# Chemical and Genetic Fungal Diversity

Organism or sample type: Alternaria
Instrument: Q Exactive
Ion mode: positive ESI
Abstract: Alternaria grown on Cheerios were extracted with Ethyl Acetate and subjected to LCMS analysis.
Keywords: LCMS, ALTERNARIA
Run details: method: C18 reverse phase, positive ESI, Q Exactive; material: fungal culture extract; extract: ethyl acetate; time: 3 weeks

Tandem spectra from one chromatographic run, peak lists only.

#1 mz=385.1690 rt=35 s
139.0728/22,
151.0728/100,
153.0882/18,
162.0769/7,
163.0729/9,
165.0884/30,
195.0991/10,
252.0728/48,
253.0753/10,
321.1178/13

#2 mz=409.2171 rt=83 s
151.0727/100,
165.0884/25,
183.0988/5,
195.0989/35,
197.1152/7,
227.1248/20

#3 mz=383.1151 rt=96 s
151.0720/30,
259.0190/24,
289.0318/98,
290.0348/19,
291.0292/15,
301.0311/100,
302.0341/26,
303.0297/17,
319.0573/21,
337.0720/38

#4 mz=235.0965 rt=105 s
161.0962/21,
174.1127/12,
175.0754/33,
185.0598/13,
189.0911/43,
191.0702/16,
193.0493/11,
207.0652/11,
217.0858/100,
235.0950/63

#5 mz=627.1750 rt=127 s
207.0329/87,
225.0435/90,
235.0276/12,
253.0384/56,
271.0491/76,
281.0330/10,
367.0845/14,
385.0958/34,
413.0911/34,
431.1012/100

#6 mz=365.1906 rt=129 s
120.0575/44,
122.0545/12,
123.1167/7,
139.0727/7,
151.0727/100,
165.0883/31,
183.0990/39,
195.0989/45,
227.1254/13

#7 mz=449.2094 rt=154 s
161.0546/13,
173.0546/21,
205.0809/60,
217.0808/17,
231.0650/10,
237.1072/20,
249.1070/100,
387.1722/56,
388.1746/6,
419.1989/11

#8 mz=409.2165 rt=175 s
151.0727/28,
153.0883/23,
165.0883/68,
183.0990/23,
195.0989/100,
196.1023/5,
227.1251/19

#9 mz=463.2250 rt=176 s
205.0809/24,
237.1069/11,
249.1070/100,
250.1099/6,
463.2246/21

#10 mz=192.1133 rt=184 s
133.1012/7,
135.9973/4,
145.0758/4,
147.0916/57,
148.0757/9,
148.0991/4,
174.0550/18,
175.0866/70,
176.0901/4,
192.1154/100

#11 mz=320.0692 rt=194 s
158.9738/7,
206.0424/13,
238.0154/6,
256.0266/71,
274.0373/69,
275.0397/5,
279.0425/100,
280.0454/9,
297.0531/20,
320.0690/10

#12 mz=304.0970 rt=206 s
113.0597/100,
151.0391/7,
217.0860/7,
229.0488/5,
240.0539/11,
258.0650/80,
260.0895/9,
261.0755/14,
276.0750/19,
281.0809/11

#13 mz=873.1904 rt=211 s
291.0540/43,
309.0644/97,
335.0436/42,
353.0542/32,
489.1219/19,
533.1114/26,
551.1227/84,
552.1257/15,
595.1120/100,
596.1149/17

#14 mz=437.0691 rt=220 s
287.0702/55,
288.0749/11,
299.0701/11,
315.0651/62,
316.0724/100,
317.0770/16,
419.2045/12,
437.0695/13

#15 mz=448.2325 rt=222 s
177.1275/31,
184.0970/52,
237.1601/47,
243.1744/40,
283.1693/35,
329.1748/100,
386.1960/36,
412.2122/41,
430.2224/80,
448.2379/53

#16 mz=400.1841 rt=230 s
212.0683/2,
230.0788/20,
283.1418/10,
286.0710/2,
311.1365/2,
329.1471/47,
330.1504/5,
337.1594/23,
338.1623/5,
400.1841/100

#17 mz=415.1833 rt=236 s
163.0239/100,
203.0916/5,
218.0787/14,
220.0945/7,
225.1597/13,
253.1547/7,
330.1544/7,
331.1625/34,
373.1725/39,
387.2124/7

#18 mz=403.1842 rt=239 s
86.0964/41,
151.0390/18,
176.0318/21,
200.0917/16,
232.0944/24,
301.0340/16,
319.0447/19,
358.1284/100,
385.1715/56,
386.1246/32

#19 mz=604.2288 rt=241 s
167.0916/12,
199.0816/22,
212.0894/22,
296.1342/12,
309.1420/67,
457.1944/40,
496.2421/8,
540.2319/100,
541.2349/17,
604.2296/68

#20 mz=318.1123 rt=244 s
236.0580/4,
254.0697/15,
272.0806/100,
273.0840/6,
290.0911/25,
295.0963/12

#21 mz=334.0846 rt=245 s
158.9738/9,
252.0307/7,
270.0423/67,
271.0444/5,
288.0528/69,
289.0551/6,
293.0581/100,
294.0610/9,
311.0687/20,
334.0845/13

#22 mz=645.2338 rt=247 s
336.0038/17,
345.0164/7,
374.0558/5,
392.0662/100,
393.0692/10,
448.1288/95,
449.1320/12

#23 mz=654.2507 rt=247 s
278.0502/19,
419.1768/4,
439.1343/9,
456.1503/6,
457.1448/100,
458.1477/17,
548.2672/8,
636.2402/6

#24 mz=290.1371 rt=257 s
120.0808/100,
121.0842/5,
162.0913/77,
163.0947/5,
190.0863/17

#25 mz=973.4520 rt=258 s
219.0740/8,
230.0788/6,
291.1316/4,
330.1310/5,
401.1681/16,
498.2209/100,
499.2235/12

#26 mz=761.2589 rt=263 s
120.0808/12,
336.0039/16,
345.0165/6,
392.0664/100,
393.0692/12,
399.0999/5,
411.1000/5,
448.1289/88,
449.1320/13,
473.1006/21

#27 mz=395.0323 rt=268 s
120.0808/9,
312.9777/9,
330.9899/93,
331.9928/9,
349.0004/82,
350.0034/8,
353.1552/8,
354.0057/100,
355.0086/12,
395.0326/18

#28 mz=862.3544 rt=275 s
336.0038/13,
345.0164/5,
374.0557/4,
392.0662/95,
393.0689/10,
448.1287/100,
449.1318/13

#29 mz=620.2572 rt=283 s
138.0526/4,
212.0894/23,
228.0843/5,
309.1420/59,
310.1453/4,
325.1368/24,
457.1947/8,
473.1893/51,
474.1927/5,
620.2570/100

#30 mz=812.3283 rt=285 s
336.0036/15,
350.0555/22,
392.0661/100,
393.0691/12,
419.1283/13,
448.1286/83,
449.1317/12,
517.1505/22,
573.2127/63,
574.2158/13

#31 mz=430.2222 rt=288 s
159.1167/23,
171.1167/29,
173.1324/29,
212.0917/37,
265.1586/20,
293.1537/37,
311.1642/72,
340.1907/20,
384.2166/28,
430.2198/100

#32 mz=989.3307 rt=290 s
208.0028/11,
232.9868/12,
293.0081/8,
318.0392/17,
360.0498/18,
378.0604/30,
420.0709/35,
505.1239/100,
506.1269/11,
547.1347/68

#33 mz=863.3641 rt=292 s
336.0038/15,
392.0663/100,
393.0689/10,
448.1291/97,
449.1328/11,
469.1543/9,
576.2278/8,
604.2230/12,
622.2327/12,
666.2613/9

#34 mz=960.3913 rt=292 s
336.0039/11,
345.0162/4,
392.0663/87,
393.0690/8,
448.1289/100,
449.1320/12,
764.2946/5,
960.3903/10

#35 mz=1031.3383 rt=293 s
208.0028/10,
232.9868/15,
273.0180/6,
293.0079/11,
333.0389/8,
360.0498/17,
420.0709/46,
460.1021/9,
547.1345/100,
548.1377/10

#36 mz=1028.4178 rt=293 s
270.0448/21,
348.0551/38,
392.0663/17,
394.0597/22,
462.1107/25,
463.1173/15,
519.1447/26,
551.1351/83,
634.2074/100,
635.2101/17

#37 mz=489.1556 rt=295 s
336.0037/20,
345.0163/10,
350.0554/4,
374.0557/6,
392.0660/100,
393.0688/11,
448.1285/77,
449.1317/11

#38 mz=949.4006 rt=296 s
336.0037/14,
340.0142/6,
392.0663/100,
393.0689/10,
413.0794/11,
414.0869/48,
448.1286/88,
449.1316/11,
734.2849/22,
752.2945/18

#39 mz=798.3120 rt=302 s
70.0653/24,
97.0887/21,
244.0658/71,
289.0771/28,
302.0714/21,
357.1257/21,
403.1312/29,
445.1292/70,
501.1559/100,
601.2084/50

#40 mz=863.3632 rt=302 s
336.0039/15,
392.0663/100,
393.0690/13,
448.1292/87,
449.1329/14,
469.1543/11,
576.2280/10,
604.2230/13,
622.2327/15,
666.2593/12

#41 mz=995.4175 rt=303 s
244.0657/36,
289.0770/14,
343.0728/12,
392.0660/10,
403.1310/17,
420.1340/12,
445.1290/49,
501.1555/69,
601.2080/100,
602.2109/11

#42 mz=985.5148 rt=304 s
212.0892/6,
309.1418/29,
423.2098/24,
570.2777/100,
571.2809/18

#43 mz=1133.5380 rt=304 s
243.0650/10,
261.0757/26,
325.1065/19,
343.1172/58,
344.1205/4,
366.1331/12,
586.2437/100,
587.2469/15

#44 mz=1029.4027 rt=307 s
244.0656/18,
323.0599/100,
345.0526/25,
367.0498/29,
437.1151/26,
479.1132/60,
507.1445/19,
535.1397/67,
635.1913/100,
636.1942/20

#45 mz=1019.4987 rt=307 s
212.0891/6,
309.1417/29,
457.1940/39,
458.1973/5,
604.2622/100,
605.2654/19

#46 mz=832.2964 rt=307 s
97.0886/21,
307.0652/19,
323.0600/100,
345.0526/24,
367.0498/29,
437.1154/22,
479.1134/54,
507.1446/20,
535.1401/61,
635.1919/33

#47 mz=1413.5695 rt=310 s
244.0654/15,
307.0648/17,
323.0597/98,
345.0524/23,
367.0495/28,
437.1150/25,
479.1130/58,
507.1443/18,
535.1394/51,
635.1909/100

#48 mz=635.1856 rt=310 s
70.0652/25,
97.0886/31,
244.0655/20,
294.0059/19,
307.0650/24,
323.0600/100,
345.0526/23,
367.0494/27,
437.1154/23,
479.1134/62

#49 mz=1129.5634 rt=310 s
116.0706/6,
264.1229/6,
377.2067/79,
378.2098/8,
411.1911/100,
412.1943/11

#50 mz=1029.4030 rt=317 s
244.0656/15,
323.0599/90,
345.0526/21,
367.0497/25,
437.1153/21,
479.1133/52,
507.1446/19,
535.1400/67,
635.1915/100,
636.1945/20

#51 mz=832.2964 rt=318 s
97.0886/21,
294.0058/19,
323.0600/100,
345.0526/25,
367.0498/29,
437.1153/23,
479.1134/58,
507.1449/22,
535.1400/66,
635.1915/37

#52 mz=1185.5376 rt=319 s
212.0890/7,
309.1415/29,
457.1937/40,
458.1968/4,
604.2617/100,
605.2648/16

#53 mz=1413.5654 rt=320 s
307.0650/12,
323.0598/73,
345.0525/17,
367.0496/20,
437.1151/20,
479.1131/48,
507.1447/15,
535.1397/46,
635.1911/100,
636.1942/15

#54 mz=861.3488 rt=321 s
336.0038/12,
345.0168/4,
392.0662/82,
393.0690/9,
448.1287/100,
449.1318/13

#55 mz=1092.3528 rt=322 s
336.0035/15,
345.0162/6,
392.0659/86,
393.0687/9,
448.1284/100,
449.1315/12

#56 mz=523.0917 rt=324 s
345.0050/4,
346.0126/4,
362.0078/12,
363.0148/4,
411.0143/7,
428.0187/3,
466.0218/5,
467.0293/56,
468.0322/7,
523.0922/100

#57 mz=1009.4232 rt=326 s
336.0038/14,
345.0163/6,
363.0871/5,
392.0661/100,
393.0687/7,
448.1286/88,
449.1317/8,
712.2415/6,
812.3176/59,
813.3202/13

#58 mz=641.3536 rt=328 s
70.0652/100,
411.1912/84,
412.1944/11

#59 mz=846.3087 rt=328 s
70.0652/17,
244.0657/16,
307.0652/18,
323.0599/100,
345.0528/22,
367.0504/26,
437.1152/22,
479.1134/51,
549.1558/47,
649.2073/29

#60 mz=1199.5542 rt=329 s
309.1415/39,
323.1570/40,
457.1937/48,
458.1969/13,
471.2092/45,
472.2124/13,
604.2618/100,
605.2650/40,
618.2764/100,
619.2795/41

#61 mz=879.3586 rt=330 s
336.0035/14,
392.0661/100,
393.0689/13,
448.1286/98,
449.1317/16,
537.2096/6,
595.2095/11,
638.2274/31,
639.2325/13,
682.2529/12

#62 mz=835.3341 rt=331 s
336.0038/14,
345.0163/5,
392.0662/93,
393.0690/12,
419.1750/8,
448.1287/100,
449.1319/16

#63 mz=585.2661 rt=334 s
70.0652/6,
212.0894/3,
308.1580/3,
309.1416/6,
368.1574/6,
417.1777/3,
465.2098/8,
488.2149/5,
557.2749/6,
585.2689/100

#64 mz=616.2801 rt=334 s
419.1754/100,
420.1786/11

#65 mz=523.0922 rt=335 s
345.0051/4,
362.0080/12,
363.0146/4,
397.0249/4,
411.0141/7,
428.0188/3,
466.0219/5,
467.0295/55,
468.0324/7,
523.0925/100

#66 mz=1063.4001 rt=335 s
392.0661/18,
419.1750/100,
420.1779/11,
448.1283/21

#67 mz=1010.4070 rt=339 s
336.0037/16,
363.0872/10,
392.0661/100,
393.0689/10,
448.1286/75,
449.1316/9,
464.1105/9,
713.2253/11,
813.3018/43,
814.3045/10

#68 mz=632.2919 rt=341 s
120.0808/100,
314.1385/4,
461.2069/11,
632.2832/21

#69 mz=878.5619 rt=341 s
70.0652/6,
217.1334/5,
280.2633/13,
298.2738/15,
316.2842/100,
317.2876/9,
563.2855/7

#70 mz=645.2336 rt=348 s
336.0037/14,
345.0165/6,
374.0558/4,
392.0661/91,
393.0691/9,
448.1287/100,
449.1319/12

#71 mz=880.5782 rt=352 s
70.0652/9,
217.1334/7,
282.2789/19,
300.2894/21,
318.2998/100,
319.3032/10,
563.2856/7

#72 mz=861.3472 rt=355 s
336.0036/13,
345.0162/5,
390.0711/4,
392.0661/89,
393.0689/8,
446.1334/4,
448.1286/100,
449.1318/12

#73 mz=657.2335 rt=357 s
60.0447/8,
318.2998/8,
319.3034/6,
336.0038/13,
345.0164/5,
392.0663/98,
393.0690/10,
448.1288/100,
449.1320/12,
460.1290/6

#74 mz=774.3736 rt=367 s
336.0038/12,
345.0164/4,
382.0945/19,
392.0663/87,
393.0693/11,
448.1289/100,
449.1320/15

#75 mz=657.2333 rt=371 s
336.0038/13,
345.0166/4,
392.0664/93,
393.0692/9,
448.1289/100,
449.1320/12,
460.1291/5,
657.2252/4

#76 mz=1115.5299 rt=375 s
194.0787/4,
219.0738/6,
291.1313/11,
367.1258/12,
439.1833/11,
514.1939/5,
552.2678/89,
553.2708/9,
586.2514/100,
587.2546/12

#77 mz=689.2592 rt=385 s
336.0038/16,
348.0038/14,
392.0664/100,
404.0665/24,
405.0731/13,
436.0926/17,
448.1290/99,
449.1320/13,
460.1292/16,
492.1554/70

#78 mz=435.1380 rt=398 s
306.0467/5,
307.0968/11,
308.0999/5,
333.0893/10,
334.0921/31,
335.0861/100,
336.0895/13,
336.1350/7,
373.1017/8,
435.1389/12

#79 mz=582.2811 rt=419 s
70.0652/100,
89.0597/5,
392.0784/15,
411.1911/43,
412.1945/6

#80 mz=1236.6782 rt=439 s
394.1682/50,
412.1791/100,
413.1824/11,
430.1898/9,
435.1951/41,
749.3815/55,
750.3844/11,
793.4079/73,
794.4114/15,
837.4338/26

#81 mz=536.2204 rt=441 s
408.1257/22,
409.1353/5,
410.1413/53,
411.1438/8,
451.1678/6,
454.1675/100,
455.1708/19,
472.1785/7,
495.1960/32,
496.1990/6

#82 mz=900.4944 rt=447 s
212.0894/26,
309.1420/95,
310.1451/9,
457.1945/100,
458.1979/15,
604.2629/83,
605.2670/19,
621.2722/9,
683.3589/7,
900.4970/92

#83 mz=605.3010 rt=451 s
212.9719/49,
226.9513/25,
230.9825/52,
270.0423/32,
288.0529/33,
310.0612/53,
313.0607/100,
325.0605/68,
334.1589/47,
605.3018/31

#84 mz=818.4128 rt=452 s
419.1754/100,
420.1793/12,
577.2845/11,
621.3102/18

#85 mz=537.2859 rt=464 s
107.0491/8,
271.0601/100,
272.0636/7,
284.2453/5,
341.1382/23,
377.1381/17,
395.1487/20,
411.1444/5,
413.1587/7,
455.1703/10

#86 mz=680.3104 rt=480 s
344.1982/22,
364.0716/14,
412.1568/36,
421.1415/13,
438.1443/26,
465.1316/100,
609.2610/90,
610.2637/18,
637.2928/26,
680.3097/44

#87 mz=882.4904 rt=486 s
212.0893/11,
309.1419/39,
457.1942/46,
458.1976/7,
604.2625/100,
605.2656/22

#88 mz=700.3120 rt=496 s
210.1488/7,
306.2789/10,
659.2863/100,
660.2896/24,
700.3128/16

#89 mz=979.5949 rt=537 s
306.2787/2,
347.0942/2,
365.1049/5,
421.1310/3,
537.3031/36,
538.3066/5,
699.3542/44,
700.3572/8,
817.5419/5,
979.5945/100

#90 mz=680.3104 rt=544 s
364.0715/14,
412.1566/38,
421.1418/14,
438.1441/21,
465.1316/100,
466.1346/14,
609.2610/87,
610.2640/20,
637.2924/26,
680.3104/38

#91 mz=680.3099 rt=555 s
412.1567/35,
421.1417/14,
438.1440/21,
440.1890/12,
465.1317/100,
466.1347/13,
609.2612/82,
610.2645/17,
637.2924/25,
680.3105/36

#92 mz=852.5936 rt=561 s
220.0944/47,
319.2242/11,
375.2502/6,
655.4898/100,
656.4932/25,
852.5931/41

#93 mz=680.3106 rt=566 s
364.0717/14,
412.1569/37,
421.1417/12,
438.1443/21,
440.1894/13,
465.1318/100,
609.2614/82,
610.2644/16,
637.2928/26,
680.3113/34

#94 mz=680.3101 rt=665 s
336.0767/11,
412.1564/34,
421.1414/12,
438.1445/17,
465.1315/100,
466.1349/13,
609.2606/63,
610.2635/13,
637.2933/18,
680.3094/24

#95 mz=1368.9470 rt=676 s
383.1401/12,
439.2028/38,
495.2656/100,
496.2690/13,
551.3286/63,
552.3318/9,
607.3906/51,
608.3942/8,
663.4528/71,
664.4557/12

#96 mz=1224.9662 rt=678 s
306.2790/100,
307.2840/9,
324.2895/37,
383.1405/11,
439.2029/26,
495.2657/55,
496.2690/8,
551.3289/27,
607.3907/25,
663.4529/21

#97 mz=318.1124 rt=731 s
236.0579/4,
254.0694/13,
272.0806/100,
273.0837/7,
277.0859/8,
290.0912/27,
295.0963/35,
313.1069/4,
318.1128/10
